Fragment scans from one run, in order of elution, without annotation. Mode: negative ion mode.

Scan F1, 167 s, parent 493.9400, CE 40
(201.0721 35)
(202.0788 100)
(203.0868 85)
(273.0059 4)
(275.0222 3)

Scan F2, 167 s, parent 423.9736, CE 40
(201.0721 32)
(202.0788 100)
(203.0870 90)
(203.1113 4)

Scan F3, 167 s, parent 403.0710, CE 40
(129.0049 6)
(199.0105 7)
(201.0246 18)
(201.0720 35)
(202.0788 100)
(202.1031 4)
(203.0868 92)
(291.0583 8)

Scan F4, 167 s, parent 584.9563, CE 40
(89.0245 3)
(201.0721 36)
(202.0788 100)
(203.0869 99)

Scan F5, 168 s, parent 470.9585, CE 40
(80.9034 3)
(201.0719 32)
(202.0788 100)
(203.0869 83)
(246.9057 4)
(250.0085 3)
(380.9245 3)
(435.6674 3)

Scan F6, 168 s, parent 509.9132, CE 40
(161.9009 3)
(201.0722 29)
(202.0788 100)
(203.0866 92)
(420.8752 4)

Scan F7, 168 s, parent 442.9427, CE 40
(201.0717 40)
(202.0788 100)
(203.0867 97)
(382.9213 5)

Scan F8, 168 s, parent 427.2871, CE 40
(190.0579 3)
(201.0720 36)
(202.0541 3)
(202.0788 100)
(203.0870 83)
(244.1223 3)
(255.2335 16)
(427.2892 12)

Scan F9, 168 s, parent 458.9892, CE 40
(100.9547 4)
(201.0725 39)
(202.0557 4)
(202.0788 100)
(203.0871 97)
(214.9348 4)
(346.9773 5)
(351.0290 3)
(361.4426 4)
(380.2629 3)

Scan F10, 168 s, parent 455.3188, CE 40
(201.0721 33)
(202.0788 100)
(203.0870 85)
(283.2631 18)
(364.9562 4)
(418.9532 4)
(455.3190 9)

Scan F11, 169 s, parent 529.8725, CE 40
(201.0718 31)
(202.0788 100)
(203.0871 85)
(281.0143 3)

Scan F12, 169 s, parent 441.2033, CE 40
(155.1244 3)
(201.0717 30)
(202.0788 78)
(203.0867 74)
(234.2306 3)
(254.1557 9)
(294.1506 4)
(384.1343 4)
(441.2026 100)

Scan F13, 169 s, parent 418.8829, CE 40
(80.9653 3)
(129.0043 4)
(201.0252 7)
(201.0720 27)
(202.0788 100)
(203.0868 81)
(307.0367 7)

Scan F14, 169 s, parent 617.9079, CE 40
(105.8509 3)
(201.0721 33)
(202.0788 100)
(203.0868 95)
(335.7163 3)

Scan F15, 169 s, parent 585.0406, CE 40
(201.0720 33)
(202.0788 100)
(203.0870 98)
(247.9034 8)
(361.7425 3)
(381.9264 12)
(387.8181 3)

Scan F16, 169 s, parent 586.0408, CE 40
(89.0241 4)
(119.0613 3)
(201.0376 3)
(201.0712 37)
(202.0788 100)
(203.0867 84)
(351.1683 3)
(382.9237 4)

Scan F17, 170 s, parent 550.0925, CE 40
(201.0715 32)
(202.0788 100)
(203.0867 95)
(206.1749 4)
(284.9374 4)
(346.9786 7)

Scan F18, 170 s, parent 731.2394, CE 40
(59.0039 4)
(76.9600 4)
(145.8436 3)
(201.0389 4)
(201.0484 5)
(201.0713 48)
(202.0788 100)
(203.0865 94)
(235.9746 9)
(236.8800 4)
(574.4694 3)

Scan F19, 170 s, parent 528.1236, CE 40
(78.9588 4)
(89.0242 4)
(201.0716 34)
(202.0788 100)
(203.0868 98)
(235.9764 4)
(247.9843 3)
(295.9890 4)

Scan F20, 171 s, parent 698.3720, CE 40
(89.0245 26)
(132.9360 3)
(201.0718 37)
(202.0788 100)
(203.0868 98)

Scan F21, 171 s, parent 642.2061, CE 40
(89.0250 4)
(147.9580 4)
(201.0717 30)
(202.0540 4)
(202.0788 96)
(203.0867 100)
(233.9587 3)
(235.9743 9)
(606.8029 3)

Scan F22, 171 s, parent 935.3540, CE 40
(89.0248 5)
(100.9536 3)
(201.0715 42)
(202.0788 100)
(203.0869 86)
(233.9579 4)
(235.9756 8)
(730.6633 3)

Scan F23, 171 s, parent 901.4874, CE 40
(89.0244 69)
(201.0713 36)
(202.0788 97)
(203.0868 100)
(219.9024 3)
(606.7973 3)

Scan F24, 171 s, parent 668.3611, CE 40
(59.0138 21)
(201.0714 32)
(202.0539 4)
(202.0788 96)
(202.1034 4)
(203.0866 100)

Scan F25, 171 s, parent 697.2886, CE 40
(89.0240 4)
(201.0233 3)
(201.0713 29)
(202.0788 100)
(203.0868 95)

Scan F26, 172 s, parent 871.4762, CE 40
(59.0138 40)
(89.0245 5)
(158.1187 4)
(201.0714 32)
(202.0788 100)
(203.0870 87)

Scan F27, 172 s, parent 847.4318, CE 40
(59.0139 4)
(79.9757 4)
(89.0246 7)
(134.0753 4)
(185.8010 3)
(201.0713 49)
(202.0543 5)
(202.0788 100)
(203.0870 99)
(548.0868 3)
(766.7905 3)

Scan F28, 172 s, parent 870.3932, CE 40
(89.0246 9)
(201.0244 6)
(201.0715 39)
(202.0788 99)
(203.0869 100)
(218.2638 3)
(261.0470 6)

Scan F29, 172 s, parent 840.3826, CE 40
(79.0231 3)
(89.0246 7)
(171.0154 8)
(201.0712 29)
(202.0788 100)
(203.0866 93)
(231.0374 6)

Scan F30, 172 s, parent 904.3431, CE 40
(105.9033 3)
(201.0713 33)
(202.0788 91)
(203.0869 100)

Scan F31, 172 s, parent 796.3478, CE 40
(89.0246 11)
(201.0717 29)
(202.0788 100)
(203.0870 83)
(272.2195 3)

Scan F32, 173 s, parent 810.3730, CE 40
(59.0139 4)
(201.0243 15)
(201.0713 35)
(202.0788 92)
(203.0869 100)
(231.0591 3)

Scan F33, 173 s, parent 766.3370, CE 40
(59.0139 10)
(156.9908 5)
(201.0708 39)
(202.0788 95)
(202.1028 3)
(203.0867 100)
(610.3320 3)

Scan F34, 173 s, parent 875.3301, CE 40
(201.0718 28)
(202.0788 100)
(203.0871 91)

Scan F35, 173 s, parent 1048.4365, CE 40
(59.0139 6)
(201.0712 40)
(202.0788 100)
(203.0520 3)
(203.0868 99)
(235.9741 5)
(241.8253 3)

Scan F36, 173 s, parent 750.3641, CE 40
(59.0141 8)
(141.0171 3)
(201.0721 34)
(202.0788 100)
(203.0868 86)

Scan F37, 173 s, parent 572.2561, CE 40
(201.0717 32)
(202.0788 100)
(203.0870 87)

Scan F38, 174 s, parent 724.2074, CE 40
(59.0139 5)
(201.0722 32)
(202.0788 100)
(203.0869 96)
(606.8107 3)
(716.4639 3)

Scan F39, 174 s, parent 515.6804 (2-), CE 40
(78.9591 14)
(134.0468 5)
(201.0714 39)
(202.0537 3)
(202.0788 100)
(203.0514 4)
(203.0870 87)

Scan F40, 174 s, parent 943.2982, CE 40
(201.0718 33)
(202.0788 100)
(203.0869 93)

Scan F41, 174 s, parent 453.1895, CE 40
(201.0715 35)
(202.0788 100)
(203.0867 96)
(219.0841 3)
(453.1916 5)

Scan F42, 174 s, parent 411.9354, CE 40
(59.0138 13)
(201.0712 39)
(202.0788 98)
(203.0500 3)
(203.0867 100)
(235.9745 9)
(307.9073 3)

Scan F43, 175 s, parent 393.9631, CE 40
(59.0140 13)
(174.9927 4)
(201.0714 33)
(202.0788 100)
(203.0870 87)
(217.0033 17)

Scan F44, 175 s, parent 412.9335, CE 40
(59.0140 12)
(201.0262 5)
(201.0717 35)
(202.0788 100)
(202.1034 4)
(203.0870 96)
(235.9744 5)

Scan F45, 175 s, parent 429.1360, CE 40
(61.9884 100)
(201.0274 3)
(201.0715 28)
(202.0788 72)
(203.0866 71)

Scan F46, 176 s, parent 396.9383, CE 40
(201.0239 3)
(201.0718 30)
(202.0788 100)
(203.0871 86)
(219.9778 4)

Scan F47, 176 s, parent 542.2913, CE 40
(201.0252 4)
(201.0714 32)
(202.0538 3)
(202.0788 100)
(203.0870 77)
(542.2922 9)

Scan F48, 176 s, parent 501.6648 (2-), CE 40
(78.9592 8)
(201.0267 5)
(201.0714 41)
(202.0788 100)
(203.0868 82)

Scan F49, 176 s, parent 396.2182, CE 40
(201.0237 4)
(201.0714 36)
(202.0539 4)
(202.0788 100)
(202.1035 3)
(203.0510 3)
(203.0868 94)
(219.9789 3)
(351.1973 4)
(396.2182 41)

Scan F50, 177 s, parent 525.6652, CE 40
(78.9593 6)
(134.0480 4)
(201.0258 3)
(201.0713 37)
(202.0788 100)
(203.0868 83)

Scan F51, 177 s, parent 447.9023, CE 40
(201.0718 35)
(202.0788 96)
(203.0869 100)

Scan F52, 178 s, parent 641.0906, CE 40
(201.0713 36)
(202.0540 3)
(202.0788 100)
(203.0868 93)

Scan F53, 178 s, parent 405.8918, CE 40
(80.9653 16)
(201.0250 3)
(201.0712 31)
(202.0788 100)
(202.1037 3)
(203.0871 89)

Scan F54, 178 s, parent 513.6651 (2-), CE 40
(78.9594 10)
(164.4922 3)
(201.0716 40)
(202.0788 100)
(203.0872 78)
(441.0738 3)
(657.3730 4)
(707.8406 4)

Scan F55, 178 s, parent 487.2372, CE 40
(96.9604 10)
(201.0719 32)
(202.0788 100)
(203.0868 83)
(487.2339 13)

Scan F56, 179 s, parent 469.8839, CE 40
(201.0719 32)
(202.0539 4)
(202.0788 96)
(203.0868 100)
(388.8764 3)

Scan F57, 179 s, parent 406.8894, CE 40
(80.9651 4)
(201.0721 34)
(202.0788 100)
(202.1034 4)
(203.0870 79)

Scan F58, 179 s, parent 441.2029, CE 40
(101.0615 3)
(106.8761 3)
(173.0106 3)
(201.0254 3)
(201.0719 26)
(202.0788 81)
(203.0871 73)
(221.9943 2)
(254.1549 8)
(294.1496 5)
(333.1746 3)
(384.1348 3)
(441.2027 100)

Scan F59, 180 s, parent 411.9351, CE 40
(59.0138 27)
(78.9588 4)
(201.0258 6)
(201.0713 33)
(202.0788 99)
(203.0868 100)
(235.9747 12)

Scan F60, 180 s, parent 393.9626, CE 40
(59.0138 22)
(174.9928 8)
(201.0267 5)
(201.0719 36)
(202.0788 100)
(203.0869 85)
(217.0033 34)

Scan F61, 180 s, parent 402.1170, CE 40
(201.0713 34)
(202.0788 100)
(203.0870 98)

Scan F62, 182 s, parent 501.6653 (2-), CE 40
(78.9591 13)
(134.0474 4)
(201.0265 5)
(201.0713 35)
(202.0788 100)
(203.0867 89)

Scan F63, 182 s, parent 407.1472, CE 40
(116.0717 21)
(172.9899 3)
(175.0048 23)
(191.0000 4)
(201.0712 39)
(202.0788 100)
(203.0868 85)
(290.0691 10)
(308.0792 27)
(407.1434 4)

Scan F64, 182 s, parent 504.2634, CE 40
(201.0262 4)
(201.0717 37)
(202.0788 100)
(203.0868 98)
(504.2659 6)

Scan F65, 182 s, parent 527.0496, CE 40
(78.9593 8)
(201.0264 4)
(201.0715 34)
(202.0788 100)
(202.1034 3)
(203.0869 88)

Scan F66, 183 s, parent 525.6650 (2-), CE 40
(78.9590 9)
(134.0473 3)
(201.0710 34)
(202.0788 100)
(203.0867 96)

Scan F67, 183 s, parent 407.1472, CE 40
(116.0720 5)
(201.0281 3)
(201.0713 38)
(202.0788 100)
(203.0869 95)

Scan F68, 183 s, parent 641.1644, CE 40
(201.0251 3)
(201.0717 34)
(202.0788 100)
(203.0870 94)

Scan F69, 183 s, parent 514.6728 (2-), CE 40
(78.9590 35)
(134.0474 13)
(201.0713 38)
(202.0788 100)
(203.0867 92)

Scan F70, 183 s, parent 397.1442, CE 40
(96.9604 4)
(116.0716 14)
(201.0716 36)
(202.0788 100)
(203.0519 4)
(203.0871 92)
(315.1420 8)

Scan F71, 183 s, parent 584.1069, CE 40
(175.0055 3)
(201.0715 36)
(202.0788 100)
(203.0870 95)

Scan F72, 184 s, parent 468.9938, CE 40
(59.0140 5)
(201.0715 35)
(202.0788 100)
(203.0868 85)

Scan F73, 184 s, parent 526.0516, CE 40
(78.9590 20)
(134.0474 9)
(158.9260 4)
(201.0713 32)
(202.0788 100)
(203.0869 91)

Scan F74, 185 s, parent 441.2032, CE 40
(67.9877 3)
(201.0718 30)
(202.0541 3)
(202.0788 85)
(203.0866 84)
(254.1541 8)
(294.1499 6)
(348.1953 5)
(349.8630 3)
(441.2023 100)

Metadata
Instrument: Thermo Orbitrap Exploris 120
Preparation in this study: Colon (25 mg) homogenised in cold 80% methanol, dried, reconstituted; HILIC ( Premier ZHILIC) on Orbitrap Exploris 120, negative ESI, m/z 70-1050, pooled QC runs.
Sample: run type: pooled QC; chromatography: HILIC; Premier ZHILIC column (2.1 × 100 mm, 1.7 μm); material: Colon
Project: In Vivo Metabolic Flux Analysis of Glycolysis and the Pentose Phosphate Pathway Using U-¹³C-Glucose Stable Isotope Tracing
